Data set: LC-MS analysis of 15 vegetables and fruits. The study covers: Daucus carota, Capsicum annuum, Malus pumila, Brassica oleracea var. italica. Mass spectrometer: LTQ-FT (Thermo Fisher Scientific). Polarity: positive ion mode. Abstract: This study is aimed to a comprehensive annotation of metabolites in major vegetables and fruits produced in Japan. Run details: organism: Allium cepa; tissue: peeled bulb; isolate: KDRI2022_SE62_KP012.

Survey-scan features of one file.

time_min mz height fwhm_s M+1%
77.00 670.720 4.8e3 32 -
77.08 327.008 1.1e4 32 -
77.08 329.005 9.0e3 39 -
77.08 378.247 2.7e3 68 -
77.16 398.219 4.1e3 24 -
77.24 281.247 4.5e3 132 -
77.30 346.257 3.6e3 100 -
77.30 219.075 2.6e3 44 -
77.42 357.014 7.4e3 25 -
77.42 237.087 5.6e3 142 -
77.42 283.262 3.7e3 50 -
77.42 293.212 3.0e3 18 -
77.48 326.258 3.2e3 50 -
77.53 207.159 4.4e3 45 -
77.53 361.277 4.0e3 93 -
77.66 696.415 9.7e3 17 -
77.66 394.297 3.4e3 41 -
77.73 583.254 1.7e4 22 -
77.73 195.088 2.4e3 33 -
77.82 518.324 4.1e4 29 28
77.82 204.086 1.1e4 638 -
77.82 1124.100 6.1e3 46 -
77.82 562.954 4.6e3 26 -
77.82 399.235 2.9e3 24 -
77.91 747.086 1.4e4 193 -
77.91 236.091 2.6e3 45 -
77.99 673.219 1.8e4 210 -
77.99 964.826 1.0e4 98 -
77.99 962.242 9.0e3 83 -
77.99 636.357 8.9e3 22 -
77.99 751.763 6.1e3 98 -
77.99 663.452 5.5e3 39 -
77.99 627.153 5.2e3 50 -
77.99 354.930 2.2e3 33 -
78.06 279.233 4.3e3 38 -
78.13 364.269 7.7e3 253 -
78.13 749.420 3.9e3 34 -
78.37 381.065 6.2e3 19 -
78.37 515.037 4.8e3 71 -
78.37 274.092 3.8e3 62 -
